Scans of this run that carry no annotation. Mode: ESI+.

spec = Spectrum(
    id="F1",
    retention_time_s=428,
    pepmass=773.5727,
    peaks={115.1123: 31, 173.1537: 90, 231.1954: 39, 233.1757: 12, 249.2071: 19, 289.2379: 19, 291.2136: 13, 713.5408: 100, 714.5423: 36, 715.5471: 13}
)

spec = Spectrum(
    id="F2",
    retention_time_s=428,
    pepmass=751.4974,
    peaks={365.1465: 10, 385.2313: 23, 385.7298: 18, 386.2365: 11, 386.7402: 8, 387.2284: 7, 481.2208: 7, 597.3160: 10, 655.3498: 11, 751.4949: 100}
)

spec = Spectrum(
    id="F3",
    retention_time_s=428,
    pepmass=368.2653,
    peaks={81.0331: 41, 115.1108: 92, 116.1150: 17, 117.0886: 72, 117.1091: 18, 157.1229: 17, 173.1548: 32, 175.1316: 100, 233.1775: 33, 291.2124: 21}
)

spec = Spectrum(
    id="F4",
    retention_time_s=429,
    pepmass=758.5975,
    peaks={116.1172: 31, 153.0818: 20, 173.1538: 20, 174.1553: 22, 329.2095: 19, 385.2402: 24, 401.2333: 23, 722.3616: 20, 754.5814: 25, 758.5978: 100}
)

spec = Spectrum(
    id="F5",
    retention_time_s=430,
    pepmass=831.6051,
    peaks={115.0753: 26, 133.0857: 40, 157.1213: 57, 177.1143: 46, 330.3094: 31, 369.1657: 28, 599.4468: 24, 703.4678: 27, 813.5694: 29, 831.6068: 100}
)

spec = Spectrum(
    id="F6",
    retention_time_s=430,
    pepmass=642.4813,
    peaks={87.0465: 37, 97.0661: 27, 101.0959: 29, 115.1112: 52, 173.1553: 45, 211.1487: 31, 231.1971: 31, 469.2420: 29, 639.1434: 29, 642.4802: 100}
)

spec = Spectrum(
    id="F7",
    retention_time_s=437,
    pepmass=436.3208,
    peaks={99.0807: 45, 101.0970: 19, 115.0753: 27, 117.0919: 100, 157.1236: 51, 175.1327: 60, 176.1363: 12, 233.1748: 51, 239.1502: 15, 291.2191: 21}
)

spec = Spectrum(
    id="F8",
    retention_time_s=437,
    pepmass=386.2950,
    peaks={101.0956: 11, 115.1124: 44, 117.0916: 100, 118.0945: 12, 173.1543: 20, 175.1335: 86, 176.1369: 19, 233.1744: 47, 291.2176: 10, 367.2694: 15}
)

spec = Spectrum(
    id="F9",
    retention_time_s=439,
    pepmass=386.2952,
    peaks={99.0805: 5, 115.0762: 7, 115.1123: 32, 117.0915: 100, 118.0950: 6, 173.1534: 16, 175.1334: 56, 176.1369: 6, 233.1745: 24, 291.2170: 10}
)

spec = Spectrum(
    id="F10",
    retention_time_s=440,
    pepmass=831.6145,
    peaks={115.1124: 70, 173.1529: 100, 175.1303: 26, 191.1635: 23, 231.1963: 53, 233.1729: 23, 249.2057: 24, 289.2363: 23, 771.5797: 66, 772.5931: 31}
)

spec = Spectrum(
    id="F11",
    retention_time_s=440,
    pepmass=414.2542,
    peaks={115.1131: 48, 116.1042: 20, 147.9560: 19, 173.1528: 19, 186.9917: 18, 233.0696: 23, 249.0567: 20, 289.1046: 20, 365.1494: 29, 414.2520: 100}
)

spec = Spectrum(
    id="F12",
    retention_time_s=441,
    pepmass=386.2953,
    peaks={101.0966: 7, 115.0757: 7, 115.1122: 32, 117.0914: 100, 135.1016: 7, 173.1536: 15, 175.1331: 51, 176.1360: 5, 233.1742: 29, 291.2160: 8}
)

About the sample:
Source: Homo sapiens
MS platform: maXis
Clinical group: healthy
Method: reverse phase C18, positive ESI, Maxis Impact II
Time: Week 10
Material: skin swab, armpit
Study: Lululemon clothes study
Tags: clothes, beauty
MassIVE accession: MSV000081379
